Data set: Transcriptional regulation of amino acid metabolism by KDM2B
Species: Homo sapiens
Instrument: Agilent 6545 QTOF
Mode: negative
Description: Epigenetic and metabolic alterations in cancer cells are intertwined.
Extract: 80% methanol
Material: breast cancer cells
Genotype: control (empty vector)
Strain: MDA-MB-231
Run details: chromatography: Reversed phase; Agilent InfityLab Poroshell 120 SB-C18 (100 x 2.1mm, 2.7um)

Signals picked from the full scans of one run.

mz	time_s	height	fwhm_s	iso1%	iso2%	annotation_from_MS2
246.015	125	8.8e5	6	8	-
170.045	125	7.2e5	6	8	-
286.033	125	4.9e5	6	7	-
180.066	127	1.7e7	5	10	-
383.123	127	2.2e6	3	18	3	C18H20N2NaO6-
289.067	127	1.7e6	5	12	-
243.062	127	1.5e6	5	9	-
279.038	127	1.4e6	4	10	33
361.140	127	1.3e6	3	18	-	C18H21N2O6-
238.024	127	7.7e5	6	10	-
151.025	127	7.5e5	5	7	-
196.060	127	5.4e5	4	11	-	C9H10NO4-
248.054	128	1.6e6	6	-	-	C10H11NNaO5-
320.062	128	3.5e7	6	12	2	C11H14NO10-
342.044	128	3.4e6	6	12	2	C11H13NNaO10-
302.052	128	3.4e6	6	12	2	C11H12NO9-
435.119	128	1.3e6	6	19	3
260.023	129	6.4e5	6	10	-
641.132	129	6.1e5	4	26	6	C22H29N2O20-
160.060	130	5.0e5	6	-	-
117.018	130	1.2e7	5	4	1
218.066	132	3.4e6	5	9	1
148.006	133	4.9e5	5	-	-
303.084	134	4.2e6	6	12	2
197.807	135	1.0e6	5	3	49
195.810	135	8.8e5	5	2	-
521.983	138	7.2e5	74	-	-
320.092	139	7.7e6	5	11	4
773.199	139	8.1e5	5	33	14
342.074	139	6.9e5	4	12	-
130.050	140	7.5e6	4	5	1
88.039	140	7.1e5	4	-	-
257.078	140	5.6e5	4	-	-	C10H13N2O6-
105.018	142	1.3e6	84	-	-
383.114	145	4.8e6	4	15	4
419.091	145	8.5e5	4	15	33	C14H20N6O5S [M+Cl]-
197.807	146	6.1e5	4	2	41
130.086	150	3.0e6	6	6	-
218.066	151	2.7e6	4	9	1	C8H12NO6-
200.056	151	5.3e5	4	8	-
190.071	154	6.9e5	5	-	-
161.045	157	8.0e5	5	7	-
195.810	159	1.6e6	24	-	-
199.804	159	9.4e5	24	-	-
197.807	161	1.9e6	25	-	-
378.098	165	5.9e6	5	14	4
103.039	170	5.0e5	6	-	-
292.140	171	9.3e5	17	13	2
320.092	173	5.3e5	4	12	4
267.074	178	1.4e7	4	11	1
303.050	178	1.6e6	4	10	30
282.084	179	1.5e6	4	12	-
312.094	179	4.9e5	4	-	-
249.055	181	1.4e7	5	8	4	C8H13N2O5S-
664.117	181	5.0e6	5	25	5
285.032	181	1.7e6	5	9	36	C8H14ClN2O5S-
215.067	181	6.4e5	5	10	-
442.096	182	1.3e6	4	17	8
192.033	183	2.6e7	5	6	4	C6H10NO4S-
385.074	183	1.6e6	3	13	8
114.055	183	1.5e6	5	-	-
352.875	183	6.5e5	7	8	97
260.021	183	6.2e5	5	9	5	C7H11NNaO6S-
316.899	183	4.9e5	7	7	65
378.097	191	5.0e5	5	14	4
497.102	195	2.7e6	5	19	7
202.072	195	6.1e5	4	10	-
664.117	197	1.1e6	5	26	6
308.045	198	5.2e5	5	10	5
131.034	201	1.2e6	5	5	-
554.123	202	1.1e6	5	21	9
190.928	204	5.0e5	71	-	-
115.039	208	3.0e6	7	6	-
325.108	208	5.2e5	5	12	3
249.055	211	1.3e6	4	8	4	C8H13N2O5S-
462.067	216	6.2e5	4	15	3	C14H18N5O11P [M-H]-
378.098	217	1.9e6	5	13	4
231.044	220	5.1e5	4	9	5
192.033	221	2.3e6	5	6	-
245.114	226	1.1e6	4	10	-	C10H17N2O5-
378.097	227	7.5e5	4	13	4
232.058	228	8.9e5	5	11	-
164.071	229	1.3e7	5	10	-
177.020	229	1.0e6	164	-	-
101.004	229	5.4e5	183	-	-
145.030	229	4.8e5	169	-	-
217.119	242	6.7e5	4	-	-
131.034	242	5.4e5	5	-	-
244.130	245	6.1e5	4	11	-	C10H18N3O4-
432.107	246	1.4e6	5	18	3
326.125	247	8.2e5	8	16	3
276.145	249	5.3e5	4	13	1
206.049	249	1.0e6	5	7	5
131.034	254	5.0e5	5	-	-
413.113	256	5.3e5	4	17	4
201.124	257	1.7e6	4	9	-
231.135	263	7.9e5	4	10	-
259.130	269	1.9e6	4	12	-
195.031	269	1.2e6	226	-	-
91.002	270	7.8e6	741	3	-
195.810	270	1.4e6	54	3	-
218.103	271	8.9e7	4	10	1	C9H17NO5 [M-H]-
437.213	271	1.3e7	3	20	4	C18H33N2O10-
254.080	271	5.4e6	5	10	32	C9H17NO5 [M+Cl]-
197.807	271	1.6e6	54	3	48
286.091	271	1.1e6	5	11	-	C10H17NNaO7-
332.096	271	1.0e6	4	12	-	C11H17F3NO7-
378.944	271	9.9e5	5	12	87
244.099	271	6.6e5	4	-	-
146.081	271	5.8e5	4	-	-
459.196	271	5.0e5	3	22	-	C18H32N2NaO10-
281.099	272	6.1e5	4	9	-
316.080	272	5.2e5	5	-	-
245.114	273	8.9e5	5	10	-
231.044	280	8.1e5	5	9	-
149.027	288	6.9e5	4	-	-
251.104	290	7.1e5	4	13	-
117.054	299	6.4e6	5	5	-
203.082	299	1.7e7	4	12	-
407.173	299	2.6e6	3	25	3	C22H23N4O4-
249.088	299	9.9e5	4	14	-	C12H13N2O4-
239.059	299	7.2e5	4	10	31
271.070	300	7.8e5	5	15	-	C12H12N2NaO4-
243.044	301	1.3e6	4	10	-
145.050	301	1.3e6	4	-	-
235.108	308	5.6e5	4	13	-
181.050	311	6.1e6	4	11	1
265.119	313	6.1e5	4	13	-
293.115	320	1.2e6	4	15	2
190.054	322	4.6e6	4	8	4
375.170	328	5.0e5	4	15	5	C15H27N4O5S-
229.155	333	1.6e6	4	11	-
176.038	334	1.7e6	4	-	-
259.130	337	2.1e6	4	11	-
342.087	339	3.6e6	4	12	4
332.059	339	7.2e5	4	10	32
129.055	346	2.3e7	5	7	1
259.130	354	2.6e6	4	11	-
178.050	361	1.4e6	4	10	-
165.018	370	5.6e5	5	-	-
252.088	370	5.1e5	4	14	-	N-Lactoyl-tyrosine (N-Lac-Tyr), C12H15NO5 [M-H]-
129.055	371	2.2e7	6	7	1
197.807	371	8.5e5	77	-	-
195.810	371	7.1e5	84	-	-
293.114	374	7.5e5	4	14	-
440.132	379	1.7e6	5	20	3	folic acid, C19H19N7O6 [M-H]-
263.140	382	8.9e5	4	15	-
232.119	384	6.3e6	4	11	-	C10H18NO5-
278.124	384	3.4e6	4	12	1	C11H20NO7-
268.096	384	1.4e6	4	10	31
146.081	384	9.8e5	4	-	-
121.028	388	8.7e5	19	8	-
235.926	393	5.0e5	340	4	-
96.968	397	5.1e5	12	-	-
96.959	397	5.1e5	7	-	-
192.066	400	2.6e6	5	10	-
188.092	402	8.0e5	4	9	-
243.171	402	5.0e5	4	13	-
327.135	406	7.1e5	4	18	-
455.097	417	6.5e5	5	17	3	flavin mononucleotide, C17H21N4O9P [M-H]-
96.968	424	5.3e5	12	-	-
96.959	426	5.2e5	370	-	-
243.171	427	2.2e6	4	12	-
165.018	428	7.9e5	5	8	-
131.070	436	2.2e6	5	7	-
168.988	438	1.5e6	8	4	-
212.979	438	1.3e6	9	5	-
131.070	448	1.6e6	5	6	-
333.092	466	4.0e6	5	16	4
289.102	466	2.9e6	5	16	-
405.251	466	3.2e6	5	22	3
202.108	466	5.4e5	5	-	-
165.055	470	7.0e6	5	10	1
277.156	472	2.3e6	4	16	-
204.017	472	7.5e5	108	-	-
277.156	481	6.4e5	5	14	-
209.045	483	2.3e6	4	11	-
162.838	484	7.9e5	190	-	-
160.841	488	7.7e5	208	-	-
138.018	491	5.0e5	5	7	-
202.108	507	1.6e6	5	-	-
173.081	508	1.8e6	5	8	-	C8H13O4-
171.065	518	1.9e6	4	9	-	C8H11O4-
371.229	521	6.7e5	5	17	-
236.093	523	1.0e6	5	12	-
180.899	523	6.9e5	410	-	-
190.928	528	4.1e6	508	3	-
146.937	528	1.6e6	508	3	-
333.091	528	5.4e5	5	15	-
442.267	548	1.1e6	4	22	3
379.097	552	5.3e5	5	19	-	C17H19N2O6S-
759.179	556	5.5e5	4	35	17
640.175	560	8.1e5	6	30	11
343.140	564	6.2e5	4	16	-
307.112	570	9.5e6	6	16	4
351.102	570	2.6e6	5	18	4
477.271	580	4.9e5	4	25	5
333.092	588	5.6e5	5	18	-
553.273	592	5.1e5	4	26	5
187.097	597	5.4e6	6	11	1
353.049	604	2.0e7	5	21	4
454.111	608	1.0e7	4	23	8
298.943	632	4.7e6	5	4	4
454.111	645	5.9e5	5	22	-
214.144	646	6.7e5	5	10	-
264.991	653	9.3e5	36	-	-
308.998	653	5.4e5	105	-	-
454.111	655	1.7e7	5	24	8
508.030	655	5.1e5	5	18	29
296.998	655	5.0e5	22	9	17
201.112	663	7.0e5	5	11	-
365.117	665	1.5e6	4	18	-
201.112	674	2.0e6	4	10	-	Sebacic acid, C10H18O4 [M-H]-
723.431	679	1.0e6	5	40	9
373.010	685	5.5e5	142	-	-
341.004	686	5.4e5	130	9	-
291.008	705	5.4e5	24	8	-
209.094	706	1.2e6	8	8	-
228.160	714	4.0e6	4	12	-
296.997	714	4.8e5	17	8	-
259.001	719	4.8e5	14	-	-
256.985	720	7.3e5	11	-	-
251.092	724	5.1e5	5	14	-
221.081	729	6.8e5	3	13	-
173.117	731	5.6e5	5	-	-
215.128	741	1.7e6	4	-	-
357.062	751	8.2e5	4	20	-
314.988	752	9.8e5	7	7	-
514.284	754	1.2e6	6	30	4
251.129	754	7.7e5	4	13	-
193.086	755	1.6e6	5	13	-
881.522	756	8.5e5	4	43	13
274.976	756	5.1e5	8	-	-
251.092	760	1.3e6	6	14	-
207.102	760	1.2e6	6	15	-
253.145	765	5.3e5	4	14	-
242.176	773	4.8e7	4	14	1
881.522	773	2.4e6	4	47	14
278.153	773	1.6e6	4	13	27	C13H25ClNO3-
310.163	773	1.1e6	4	16	-	C14H25NNaO5-
388.107	773	6.2e5	5	-	-
262.038	789	2.4e6	494	-	-
420.251	790	5.9e7	5	24	3
410.222	790	4.3e6	5	22	30
795.501	790	1.2e6	4	52	11
374.245	791	1.1e7	5	22	3
263.034	791	1.7e6	500	-	-
261.042	791	1.5e6	499	-	-
785.473	791	6.3e5	4	49	43
219.027	792	2.1e6	473	-	-
260.045	792	5.1e5	479	-	-
305.049	792	6.1e5	493	-	-
174.955	794	1.2e6	666	-	-
229.144	799	2.4e6	5	13	-
309.171	819	1.1e6	5	16	-
293.176	820	5.5e5	4	17	-
256.192	825	5.2e5	4	14	-
315.181	829	1.1e6	5	20	-
293.176	829	8.0e5	5	17	-
194.082	837	5.2e5	4	-	-
306.045	838	8.4e5	482	-	-
243.160	849	2.9e6	4	13	-
405.098	853	9.9e5	4	24	-
514.284	859	9.8e5	5	27	4
285.126	862	6.7e5	7	16	-
270.208	871	8.7e5	4	18	-
349.072	874	1.3e7	4	22	3
395.078	874	1.8e6	4	21	-
179.009	882	4.9e5	4	7	-
218.031	890	2.5e6	462	-	-
217.034	891	1.3e6	458	-	-
257.176	892	7.4e5	4	15	-
327.164	893	5.7e5	6	18	-
347.093	897	1.1e6	4	23	-
387.287	900	9.9e5	5	22	3
277.181	907	2.9e6	4	19	2
233.043	907	5.7e5	268	-	-
232.047	910	6.8e5	299	-	-
425.103	912	2.0e7	4	29	5
277.192	917	1.1e7	5	18	1
323.198	917	3.2e6	4	17	-
234.186	917	1.3e6	4	15	-
313.169	917	7.0e5	4	16	31
275.165	918	1.8e6	4	17	-
221.154	928	7.7e5	4	16	-
271.191	929	6.0e5	4	15	-
423.123	932	7.6e5	4	28	-
339.200	932	6.8e5	41	21	5
469.093	932	5.0e5	6	32	-
363.088	938	8.4e5	4	23	-
305.188	941	4.6e6	4	20	2
501.134	941	1.6e6	6	33	6
351.192	941	1.4e6	4	22	3
235.170	951	1.5e6	4	16	-
250.145	957	5.0e5	4	-	-
269.212	960	1.6e6	5	16	-
271.228	969	1.1e6	7	19	-
317.186	971	5.4e5	4	20	-
276.160	973	5.2e5	4	-	-
276.054	975	5.7e5	341	-	-
415.318	978	5.8e5	4	22	-
269.212	979	5.1e5	5	17	-
265.148	982	2.5e7	7	13	4
333.135	982	4.9e5	7	14	-
297.153	987	4.9e5	13	-	-
269.212	990	7.8e5	4	15	-
297.244	992	7.6e5	3	19	-
271.228	995	5.2e5	4	18	-
297.153	1002	3.4e6	18	18	4
269.212	1005	9.5e5	4	17	-
257.212	1014	4.9e5	4	16	-
297.244	1020	1.5e6	6	-	-
309.175	1020	1.3e6	7	16	-
299.259	1021	7.9e5	11	20	-
269.212	1021	1.5e6	4	17	-
279.163	1031	7.1e5	6	15	5
353.200	1039	7.2e5	6	17	5
271.228	1042	2.6e6	4	18	2
297.244	1047	5.6e5	4	22	-
311.168	1051	8.0e6	23	18	4
297.244	1059	6.5e5	4	22	-
271.228	1060	1.3e6	4	19	2
285.243	1068	6.8e5	3	21	-
297.244	1075	1.2e6	4	18	-
417.340	1078	8.5e5	81	-	-
931.790	1080	4.8e5	40	-	-
537.385	1080	5.6e5	61	-	-
535.385	1081	6.7e6	66	-	-
457.373	1081	2.0e6	45	-	-
549.402	1081	2.0e6	55	-	-
613.362	1081	5.0e5	66	-	-
615.522	1082	1.3e7	52	47	-
929.784	1082	1.5e6	39	69	-
733.567	1082	5.6e5	45	58	-
293.179	1083	4.1e6	8	15	4
536.388	1084	2.5e6	63	-	-
617.523	1084	1.7e6	52	-	-
458.374	1085	6.5e5	45	15	-
550.405	1085	7.7e5	54	-	-
115.919	1090	1.9e6	59	-	-
299.259	1094	2.0e6	4	20	-
130.943	1096	1.3e6	54	-	-
283.264	1097	4.1e6	7	20	2
329.270	1097	1.4e6	7	21	3
605.493	1097	9.2e5	76	45	-
853.788	1097	7.3e5	6	69	31
473.282	1098	1.6e6	12	34	6
100.932	1098	9.7e5	52	-	-
116.927	1100	1.5e6	90	-	-
326.188	1100	1.4e6	16	-	-
160.934	1101	5.7e5	59	12	-
325.184	1102	6.8e6	16	-	-
232.046	1119	1.7e6	27	-	-
220.029	1119	9.3e5	31	-	-
177.018	1119	6.7e5	32	-	-
119.031	1119	5.9e5	36	-	-
174.955	1120	5.9e6	39	-	-
205.013	1121	5.2e6	32	-	-
262.038	1121	4.2e6	40	-	-
204.017	1121	3.7e6	32	-	-
263.034	1121	2.8e6	41	-	-
233.043	1121	1.4e6	26	-	-
276.054	1121	1.3e6	29	-	-
203.020	1121	1.0e6	31	-	-
248.024	1121	9.2e5	32	-	-
231.050	1121	9.1e5	26	-	-
275.057	1121	8.8e5	27	-	-
260.045	1121	8.3e5	42	-	-
320.060	1121	5.9e5	27	-	-
234.045	1121	5.3e5	28	-	-
191.034	1121	4.9e5	28	-	-
150.025	1122	7.0e5	44	-	-
176.022	1122	5.4e5	29	-	-
221.025	1123	9.9e5	29	-	-
235.040	1123	4.8e5	26	-	-
217.034	1123	2.4e6	31	-	-
249.020	1123	8.9e5	33	-	-
277.049	1123	8.7e5	28	-	-
158.011	1124	5.8e5	30	-	-
174.023	1124	5.1e5	27	-	-
151.021	1125	1.5e6	45	-	-
218.031	1126	4.8e6	30	-	-
219.027	1126	4.1e6	31	-	-
105.016	1126	2.8e6	44	2	-
261.042	1126	2.6e6	39	-	-
159.007	1126	7.4e5	32	-	-
104.019	1127	1.4e6	43	-	-
306.045	1127	1.3e6	39	-	-
305.049	1127	9.6e5	42	-	-
307.041	1128	7.6e5	42	-	-
216.038	1128	6.1e5	30	-	-
96.968	1135	7.0e5	19	-	-
146.937	1145	6.5e5	154	-	-
221.946	1157	6.9e5	48	-	-
235.926	1174	7.7e5	190	-	-
96.959	1189	3.2e6	62	-	-
